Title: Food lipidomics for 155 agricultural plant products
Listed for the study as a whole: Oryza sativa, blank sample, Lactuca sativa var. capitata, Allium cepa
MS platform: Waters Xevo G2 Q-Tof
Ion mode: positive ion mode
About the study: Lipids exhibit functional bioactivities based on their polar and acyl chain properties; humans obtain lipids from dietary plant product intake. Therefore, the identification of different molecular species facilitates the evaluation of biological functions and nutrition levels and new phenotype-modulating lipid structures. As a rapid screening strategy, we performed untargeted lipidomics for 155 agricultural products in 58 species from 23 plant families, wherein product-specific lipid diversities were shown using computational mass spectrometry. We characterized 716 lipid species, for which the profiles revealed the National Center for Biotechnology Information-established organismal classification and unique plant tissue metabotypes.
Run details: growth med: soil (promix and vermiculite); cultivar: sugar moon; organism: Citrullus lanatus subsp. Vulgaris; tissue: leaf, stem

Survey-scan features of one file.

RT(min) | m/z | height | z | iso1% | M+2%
9.45 | 726.716 | 1.4e3 | 1 | 63 | 17
9.45 | 894.551 | 4.1e2 | - | - | -
9.45 | 874.817 | 4.0e2 | - | - | -
9.45 | 156.141 | 4.0e2 | - | - | -
9.45 | 712.487 | 7.1e2 | - | - | -
9.45 | 932.846 | 6.6e2 | - | - | -
9.45 | 782.563 | 4.8e2 | - | - | -
9.45 | 892.539 | 3.4e2 | - | - | -
9.46 | 906.830 | 9.9e2 | - | - | -
9.46 | 945.865 | 9.7e2 | - | - | -
9.46 | 872.585 | 7.8e2 | - | - | -
9.46 | 756.536 | 7.7e2 | - | - | -
9.46 | 419.314 | 4.1e2 | - | - | -
9.47 | 819.786 | 1.5e3 | - | - | -
9.47 | 845.805 | 4.0e2 | - | - | -
9.47 | 199.172 | 3.3e2 | - | - | -
9.48 | 858.805 | 1.1e3 | - | - | -
9.48 | 920.651 | 8.4e2 | - | - | -
9.48 | 893.527 | 7.8e2 | - | - | -
9.48 | 844.784 | 7.1e2 | - | - | -
9.48 | 397.379 | 3.6e2 | - | - | -
9.48 | 874.781 | 3.2e2 | - | - | -
9.49 | 921.646 | 1.6e3 | 1 | 53 | -
9.50 | 873.811 | 1.3e3 | - | - | -
9.50 | 921.631 | 1.2e3 | 1 | 70 | -
9.50 | 930.825 | 8.8e2 | - | - | -
9.50 | 778.780 | 4.8e2 | - | - | -
9.50 | 613.567 | 4.4e2 | - | - | -
9.51 | 183.148 | 8.6e2 | - | - | -
9.51 | 919.613 | 5.5e2 | - | - | -
9.51 | 894.533 | 5.5e2 | - | - | -
9.51 | 972.889 | 4.9e2 | - | - | -
9.52 | 722.746 | 4.1e2 | - | - | -
9.52 | 919.646 | 1.0e3 | - | - | -
9.52 | 870.779 | 4.6e2 | - | - | -
9.52 | 301.220 | 4.4e2 | - | - | -
9.52 | 980.872 | 3.7e2 | - | - | -
9.53 | 279.162 | 4.3e2 | - | - | -
9.53 | 930.856 | 7.9e2 | - | - | -
9.53 | 750.768 | 5.2e2 | - | - | -
9.53 | 905.838 | 4.9e2 | - | - | -
9.53 | 156.115 | 4.8e2 | - | - | -
9.53 | 736.769 | 4.5e2 | - | - | -
9.53 | 689.494 | 4.3e2 | - | - | -
9.53 | 870.792 | 3.7e2 | - | - | -
9.54 | 763.755 | 1.5e3 | - | - | -
9.54 | 893.541 | 8.2e2 | - | - | -
9.54 | 722.734 | 7.2e2 | 1 | 40 | -
9.54 | 139.126 | 6.1e2 | - | - | -
9.54 | 907.679 | 6.0e2 | - | - | -
9.54 | 129.102 | 5.4e2 | - | - | -
9.54 | 688.511 | 4.1e2 | - | - | -
9.54 | 980.848 | 4.1e2 | - | - | -
9.54 | 735.769 | 3.7e2 | - | - | -
9.54 | 199.167 | 3.4e2 | - | - | -
9.54 | 859.800 | 1.7e3 | - | - | -
9.54 | 167.034 | 4.8e2 | - | - | -
9.54 | 907.520 | 4.4e2 | - | - | -
9.54 | 716.525 | 3.6e2 | - | - | -
9.54 | 736.753 | 3.4e2 | - | - | -
9.55 | 392.295 | 5.2e2 | - | - | -
9.55 | 409.386 | 4.7e2 | - | - | -
9.55 | 888.819 | 3.4e2 | - | - | -
9.55 | 170.117 | 3.3e2 | - | - | -
9.55 | 1425.394 | 7.6e2 | - | - | -
9.55 | 821.817 | 6.8e2 | - | - | -
9.55 | 822.818 | 6.4e2 | - | - | -
9.55 | 171.151 | 5.4e2 | - | - | -
9.56 | 861.825 | 1.1e3 | - | - | -
9.56 | 712.477 | 4.5e2 | - | - | -
9.56 | 907.636 | 4.1e2 | - | - | -
9.56 | 908.652 | 4.0e2 | - | - | -
9.56 | 910.655 | 3.8e2 | - | - | -
9.56 | 1051.936 | 8.6e2 | 1 | 39 | -
9.56 | 992.838 | 5.8e2 | - | - | -
9.56 | 562.536 | 4.9e2 | - | - | -
9.56 | 1092.958 | 4.5e2 | - | - | -
9.56 | 392.280 | 4.3e2 | - | - | -
9.56 | 823.739 | 3.9e2 | - | - | -
9.57 | 751.775 | 5.0e2 | - | - | -
9.58 | 763.772 | 7.7e2 | - | - | -
9.58 | 151.124 | 6.6e2 | - | - | -
9.58 | 158.153 | 6.4e2 | - | - | -
9.58 | 763.738 | 5.3e2 | - | - | -
9.58 | 142.125 | 4.2e2 | - | - | -
9.58 | 838.812 | 3.2e2 | - | - | -
9.58 | 118.086 | 3.2e2 | - | - | -
9.58 | 871.575 | 1.2e3 | - | - | -
9.58 | 1426.400 | 1.1e3 | 1 | 82 | -
9.58 | 1050.909 | 8.5e2 | - | - | -
9.58 | 781.796 | 4.2e2 | - | - | -
9.58 | 142.119 | 4.1e2 | - | - | -
9.58 | 450.358 | 4.0e2 | - | - | -
9.58 | 207.157 | 4.0e2 | - | - | -
9.58 | 395.366 | 3.4e2 | - | - | -
9.58 | 934.847 | 3.4e2 | - | - | -
9.59 | 188.957 | 7.8e2 | - | - | -
9.59 | 537.440 | 7.5e2 | - | - | -
9.59 | 1426.380 | 6.5e2 | - | - | -
9.59 | 756.564 | 4.6e2 | - | - | -
9.59 | 279.162 | 4.5e2 | - | - | -
9.59 | 714.503 | 4.0e2 | - | - | -
9.59 | 167.030 | 4.6e2 | - | - | -
9.59 | 758.572 | 4.2e2 | - | - | -
9.59 | 972.901 | 3.4e2 | - | - | -
9.59 | 823.697 | 3.2e2 | - | - | -
9.60 | 861.811 | 8.4e2 | - | - | -
9.60 | 1047.927 | 5.8e2 | - | - | -
9.60 | 188.961 | 1.0e3 | - | - | -
9.60 | 693.440 | 5.2e2 | - | - | -
9.60 | 142.122 | 3.5e2 | - | - | -
9.61 | 819.764 | 5.8e2 | - | - | -
9.61 | 1424.417 | 5.3e2 | - | - | -
9.61 | 279.158 | 6.1e2 | - | - | -
9.61 | 909.640 | 3.5e2 | - | - | -
9.61 | 756.542 | 3.3e2 | - | - | -
9.62 | 338.342 | 4.6e2 | - | - | -
9.62 | 1092.929 | 4.5e2 | - | - | -
9.62 | 717.445 | 4.3e2 | - | - | -
9.62 | 931.850 | 1.3e3 | - | - | -
9.62 | 871.600 | 6.2e2 | - | - | -
9.62 | 894.549 | 5.7e2 | - | - | -
9.62 | 958.869 | 5.1e2 | - | - | -
9.62 | 1366.441 | 5.0e2 | - | - | -
9.62 | 1365.455 | 3.5e2 | - | - | -
9.62 | 780.556 | 3.4e2 | - | - | -
9.63 | 1020.867 | 8.0e2 | - | - | -
9.63 | 972.882 | 5.0e2 | - | - | -
9.63 | 251.179 | 4.0e2 | - | - | -
9.63 | 409.387 | 5.8e2 | - | - | -
9.64 | 125.106 | 9.8e2 | - | - | -
9.64 | 114.091 | 7.2e2 | - | - | -
9.64 | 1006.866 | 4.5e2 | - | - | -
9.64 | 170.152 | 4.2e2 | - | - | -
9.64 | 190.964 | 3.5e2 | - | - | -
9.64 | 998.895 | 4.9e2 | - | - | -
9.65 | 872.564 | 8.4e2 | - | - | -
9.65 | 999.911 | 4.0e2 | - | - | -
9.65 | 892.537 | 4.5e2 | - | - | -
9.65 | 931.879 | 3.3e2 | - | - | -
9.65 | 1008.864 | 3.2e2 | - | - | -
9.66 | 1006.898 | 1.3e3 | - | - | -
9.66 | 1022.880 | 9.8e2 | - | - | -
9.66 | 183.147 | 9.6e2 | - | - | -
9.66 | 219.171 | 4.8e2 | - | - | -
9.66 | 956.858 | 1.4e3 | - | - | -
9.66 | 894.542 | 6.9e2 | - | - | -
9.66 | 1048.948 | 4.5e2 | - | - | -
9.66 | 156.138 | 4.4e2 | - | - | -
9.66 | 450.350 | 4.3e2 | - | - | -
9.66 | 1008.893 | 4.8e2 | - | - | -
9.66 | 142.124 | 4.8e2 | - | - | -
9.66 | 747.580 | 3.9e2 | - | - | -
9.66 | 209.080 | 3.8e2 | - | - | -
9.66 | 1051.928 | 3.5e2 | - | - | -
9.66 | 710.460 | 3.5e2 | - | - | -
9.67 | 293.176 | 6.2e2 | - | - | -
9.67 | 167.029 | 5.3e2 | - | - | -
9.67 | 691.508 | 4.7e2 | - | - | -
9.67 | 279.156 | 4.3e2 | - | - | -
9.67 | 1008.922 | 3.9e2 | - | - | -
9.67 | 871.567 | 1.2e3 | - | - | -
9.67 | 147.931 | 1.2e3 | - | - | -
9.67 | 199.165 | 4.5e2 | - | - | -
9.67 | 171.152 | 3.7e2 | - | - | -
9.67 | 895.542 | 3.3e2 | - | - | -
9.68 | 856.812 | 1.3e3 | - | - | -
9.68 | 1007.901 | 1.1e3 | - | - | -
9.68 | 747.612 | 4.9e2 | - | - | -
9.68 | 758.558 | 4.7e2 | - | - | -
9.68 | 756.547 | 3.9e2 | - | - | -
9.68 | 957.878 | 6.0e2 | - | - | -
9.68 | 537.441 | 6.0e2 | - | - | -
9.68 | 710.471 | 3.3e2 | - | - | -
9.69 | 183.150 | 7.7e2 | - | - | -
9.69 | 158.150 | 6.4e2 | - | - | -
9.69 | 188.956 | 9.3e2 | - | - | -
9.69 | 139.123 | 7.0e2 | - | - | -
9.69 | 857.804 | 7.0e2 | 1 | 67 | -
9.69 | 450.361 | 5.4e2 | - | - | -
9.70 | 894.563 | 5.7e2 | - | - | -
9.70 | 782.579 | 4.6e2 | - | - | -
9.70 | 858.818 | 3.3e2 | - | - | -
9.70 | 1034.907 | 5.8e2 | - | - | -
9.70 | 898.858 | 5.2e2 | - | - | -
9.70 | 714.501 | 4.0e2 | - | - | -
9.70 | 780.565 | 3.8e2 | - | - | -
9.70 | 1050.914 | 5.7e2 | - | - | -
9.70 | 171.147 | 5.4e2 | - | - | -
9.71 | 183.138 | 4.3e2 | - | - | -
9.71 | 1091.927 | 4.1e2 | - | - | -
9.71 | 918.841 | 3.8e2 | - | - | -
9.71 | 1065.925 | 3.4e2 | - | - | -
9.71 | 167.034 | 3.2e2 | - | - | -
9.72 | 712.490 | 6.2e2 | - | - | -
9.72 | 1114.942 | 4.5e2 | - | - | -
9.73 | 1112.772 | 8.7e2 | - | - | -
9.73 | 844.789 | 5.7e2 | - | - | -
9.74 | 1111.754 | 1.0e3 | - | - | -
9.74 | 1090.922 | 6.8e2 | - | - | -
9.74 | 1077.920 | 6.0e2 | - | - | -
9.74 | 1025.802 | 5.5e2 | - | - | -
9.75 | 1109.754 | 1.1e3 | - | - | -
9.75 | 1025.858 | 6.0e2 | - | - | -
9.75 | 1046.903 | 6.0e2 | - | - | -
9.75 | 1099.935 | 3.8e2 | - | - | -
9.76 | 880.855 | 5.1e2 | - | - | -
9.76 | 1034.889 | 4.8e2 | 1 | 71 | -
9.76 | 922.865 | 3.6e2 | - | - | -
9.76 | 1094.944 | 3.2e2 | - | - | -
9.77 | 1049.899 | 1.1e3 | - | - | -
9.77 | 392.283 | 7.1e2 | - | - | -
9.77 | 1064.947 | 7.0e2 | - | - | -
9.77 | 880.822 | 6.4e2 | - | - | -
9.78 | 747.616 | 1.3e3 | 1 | 63 | -
9.78 | 1136.963 | 9.9e2 | 1 | 60 | -
9.78 | 1076.923 | 3.7e2 | - | - | -
9.79 | 747.605 | 1.4e3 | - | - | -
9.79 | 1046.886 | 1.0e3 | - | - | -
9.79 | 982.890 | 6.1e2 | - | - | -
9.79 | 392.290 | 5.4e2 | - | - | -
9.79 | 758.551 | 3.7e2 | - | - | -
9.79 | 450.351 | 3.3e2 | - | - | -
9.80 | 906.838 | 1.0e3 | - | - | -
9.80 | 1136.975 | 4.4e2 | - | - | -
9.80 | 682.649 | 4.2e2 | - | - | -
9.81 | 724.694 | 4.9e2 | - | - | -
9.81 | 683.654 | 4.1e2 | - | - | -
9.81 | 142.120 | 4.1e2 | - | - | -
9.81 | 864.803 | 3.9e2 | - | - | -
9.82 | 1024.897 | 5.8e2 | - | - | -
9.82 | 983.885 | 4.5e2 | - | - | -
9.83 | 906.869 | 6.4e2 | - | - | -
9.83 | 714.515 | 3.9e2 | - | - | -
9.84 | 1063.879 | 8.0e2 | - | - | -
9.84 | 139.119 | 5.5e2 | - | - | -
9.84 | 301.216 | 5.3e2 | - | - | -
9.84 | 427.388 | 3.7e2 | - | - | -
9.84 | 892.519 | 3.2e2 | - | - | -
9.85 | 893.545 | 1.1e3 | - | - | -
9.85 | 909.820 | 5.6e2 | - | - | -
9.86 | 780.529 | 5.3e2 | - | - | -
9.86 | 392.291 | 5.0e2 | - | - | -
9.87 | 114.087 | 1.0e3 | - | - | -
9.87 | 895.549 | 4.2e2 | - | - | -
9.88 | 688.486 | 7.4e2 | - | - | -
9.88 | 713.497 | 3.8e2 | - | - | -
9.88 | 872.569 | 6.9e2 | - | - | -
9.88 | 537.439 | 4.9e2 | - | - | -
9.88 | 199.171 | 3.7e2 | - | - | -
9.89 | 690.501 | 4.7e2 | - | - | -
9.89 | 894.511 | 4.1e2 | - | - | -
9.89 | 806.802 | 3.9e2 | 1 | 53 | -
9.90 | 450.353 | 4.7e2 | - | - | -
9.90 | 689.495 | 5.0e2 | - | - | -
9.90 | 158.155 | 3.5e2 | - | - | -
9.90 | 157.122 | 3.2e2 | - | - | -
9.91 | 1499.393 | 5.2e2 | - | - | -
9.91 | 279.163 | 5.5e2 | - | - | -
9.91 | 756.548 | 4.6e2 | - | - | -
9.91 | 427.374 | 4.1e2 | - | - | -
9.91 | 125.109 | 3.6e2 | - | - | -
9.91 | 158.150 | 3.6e2 | - | - | -
9.91 | 1501.444 | 3.5e2 | 1 | 104 | -
9.92 | 155.118 | 6.7e2 | - | - | -
9.92 | 1061.905 | 5.3e2 | - | - | -
9.92 | 975.931 | 4.1e2 | - | - | -
9.92 | 898.819 | 3.5e2 | - | - | -
9.92 | 933.864 | 9.9e2 | 1 | 44 | -
9.92 | 545.512 | 4.5e2 | - | - | -
9.92 | 888.839 | 3.9e2 | - | - | -
9.92 | 537.446 | 3.6e2 | - | - | -
9.92 | 870.789 | 3.2e2 | - | - | -
9.92 | 973.868 | 3.2e2 | - | - | -
9.92 | 846.809 | 1.3e3 | 1 | 72 | -
9.92 | 190.958 | 1.0e3 | - | - | -
9.92 | 860.826 | 8.0e2 | - | - | -
9.92 | 1500.421 | 7.2e2 | - | - | -
9.92 | 894.830 | 6.6e2 | - | - | -
9.92 | 139.122 | 6.0e2 | - | - | -
9.93 | 974.904 | 8.9e2 | - | - | -
9.93 | 155.115 | 7.5e2 | - | - | -
9.93 | 887.855 | 4.5e2 | - | - | -
9.93 | 156.137 | 3.4e2 | - | - | -
9.94 | 536.436 | 9.7e2 | - | - | -
9.94 | 933.882 | 9.2e2 | 1 | 48 | -
9.94 | 902.855 | 5.1e2 | - | - | -
9.94 | 710.467 | 3.3e2 | - | - | -
9.95 | 125.104 | 8.4e2 | - | - | -
9.95 | 690.510 | 6.4e2 | - | - | -
9.95 | 1501.404 | 6.3e2 | 1 | 61 | -
9.95 | 142.122 | 6.1e2 | - | - | -
9.95 | 183.150 | 5.8e2 | - | - | -
9.95 | 151.123 | 5.1e2 | - | - | -
9.95 | 850.780 | 3.8e2 | - | - | -
9.95 | 693.441 | 3.3e2 | - | - | -
9.96 | 171.149 | 6.0e2 | - | - | -
9.96 | 1500.376 | 5.8e2 | - | - | -
9.96 | 758.560 | 4.8e2 | - | - | -
9.97 | 613.577 | 7.1e2 | - | - | -
9.97 | 857.737 | 6.0e2 | - | - | -
9.98 | 436.342 | 4.2e2 | - | - | -
9.98 | 780.559 | 4.0e2 | - | - | -
9.98 | 1502.437 | 3.3e2 | - | - | -
9.98 | 861.816 | 1.6e3 | - | - | -
9.98 | 537.429 | 3.8e2 | - | - | -
9.99 | 886.839 | 1.3e3 | - | - | -
9.99 | 207.159 | 5.5e2 | - | - | -
9.99 | 129.113 | 3.3e2 | - | - | -
10.00 | 898.837 | 9.5e2 | - | - | -
10.00 | 894.537 | 7.5e2 | - | - | -
10.00 | 863.762 | 7.3e2 | - | - | -
10.00 | 930.858 | 4.5e2 | - | - | -
10.00 | 1500.445 | 3.7e2 | - | - | -
10.00 | 750.776 | 3.7e2 | - | - | -
10.01 | 871.562 | 1.1e3 | - | - | -
10.01 | 893.552 | 1.0e3 | - | - | -
10.01 | 114.093 | 5.7e2 | - | - | -
10.01 | 902.879 | 5.5e2 | - | - | -
10.02 | 792.808 | 5.5e2 | - | - | -
10.02 | 712.503 | 3.6e2 | - | - | -
10.04 | 733.745 | 1.5e3 | 1 | 53 | 12
10.04 | 871.580 | 1.2e3 | - | - | -
10.04 | 129.102 | 5.9e2 | - | - | -
10.04 | 170.127 | 1.2e3 | - | - | -
10.04 | 183.150 | 1.0e3 | - | - | -
10.04 | 873.816 | 3.4e2 | - | - | -
10.04 | 894.516 | 5.3e2 | - | - | -
10.04 | 758.576 | 4.7e2 | - | - | -
10.04 | 689.487 | 3.2e2 | - | - | -
10.05 | 427.374 | 1.1e3 | - | - | -
10.05 | 301.216 | 3.9e2 | - | - | -
10.05 | 921.864 | 3.3e2 | - | - | -
10.05 | 184.145 | 3.2e2 | - | - | -
10.05 | 199.167 | 6.5e2 | - | - | -
10.05 | 428.379 | 5.6e2 | - | - | -
10.06 | 949.703 | 4.9e2 | - | - | -
10.06 | 695.472 | 3.4e2 | - | - | -
10.06 | 137.103 | 5.4e2 | - | - | -
10.07 | 545.508 | 9.3e2 | - | - | -
10.07 | 545.502 | 9.6e2 | - | - | -
10.07 | 714.499 | 7.2e2 | 1 | 25 | -
10.08 | 147.932 | 1.3e3 | - | - | -
10.08 | 114.091 | 6.6e2 | - | - | -
10.08 | 690.500 | 5.6e2 | - | - | -
10.08 | 251.184 | 3.6e2 | - | - | -
10.08 | 156.135 | 3.4e2 | - | - | -
10.08 | 893.538 | 8.0e2 | - | - | -
10.08 | 712.486 | 4.8e2 | - | - | -
10.08 | 155.120 | 4.2e2 | - | - | -
10.08 | 888.836 | 3.7e2 | - | - | -
10.09 | 1034.929 | 7.3e2 | - | - | -
10.09 | 1036.936 | 3.3e2 | - | - | -
10.10 | 714.516 | 3.2e2 | - | - | -
10.11 | 894.533 | 4.2e2 | - | - | -
10.11 | 167.034 | 3.8e2 | - | - | -
10.11 | 1034.913 | 7.1e2 | - | - | -
10.11 | 958.881 | 6.6e2 | 1 | 60 | 25
10.11 | 537.448 | 5.0e2 | - | - | -
10.11 | 207.158 | 3.8e2 | - | - | -
10.11 | 239.142 | 3.3e2 | - | - | -
10.12 | 170.150 | 3.8e2 | - | - | -
10.12 | 409.380 | 3.8e2 | - | - | -
10.12 | 1035.956 | 3.5e2 | - | - | -
10.12 | 199.172 | 3.2e2 | - | - | -
10.12 | 170.127 | 1.7e3 | - | - | -
10.12 | 871.581 | 9.3e2 | 1 | 83 | -
10.13 | 170.129 | 1.7e3 | - | - | -
10.13 | 155.111 | 3.8e2 | - | - | -
10.14 | 911.836 | 8.3e2 | - | - | -
10.14 | 171.148 | 7.1e2 | - | - | -
10.14 | 139.123 | 5.4e2 | - | - | -
10.14 | 757.562 | 5.2e2 | - | - | -
10.14 | 892.539 | 3.6e2 | - | - | -
10.14 | 536.437 | 9.2e2 | - | - | -
10.15 | 871.569 | 1.1e3 | 1 | 49 | 24
10.15 | 279.162 | 3.9e2 | - | - | -
10.16 | 910.851 | 1.1e3 | - | - | -
10.16 | 892.547 | 5.7e2 | - | - | -
10.16 | 714.497 | 5.7e2 | - | - | -
10.16 | 392.280 | 5.1e2 | - | - | -
10.16 | 688.484 | 4.3e2 | - | - | -
10.16 | 427.389 | 3.2e2 | - | - | -
10.16 | 713.486 | 6.7e2 | - | - | -
10.16 | 188.954 | 6.5e2 | - | - | -
10.16 | 279.159 | 6.1e2 | - | - | -
10.16 | 857.728 | 4.5e2 | - | - | -
10.16 | 894.565 | 3.9e2 | - | - | -
10.16 | 125.108 | 6.4e2 | - | - | -
10.16 | 895.548 | 6.0e2 | - | - | -
10.16 | 926.868 | 5.9e2 | - | - | -
10.16 | 690.514 | 5.8e2 | - | - | -
10.16 | 450.359 | 3.5e2 | - | - | -
10.16 | 912.850 | 3.2e2 | - | - | -
10.17 | 758.576 | 3.3e2 | - | - | -
10.17 | 338.333 | 8.4e2 | - | - | -
10.17 | 427.377 | 4.9e2 | - | - | -
10.18 | 908.846 | 5.0e2 | - | - | -
10.18 | 338.342 | 3.8e2 | - | - | -
10.18 | 1049.943 | 5.6e2 | - | - | -
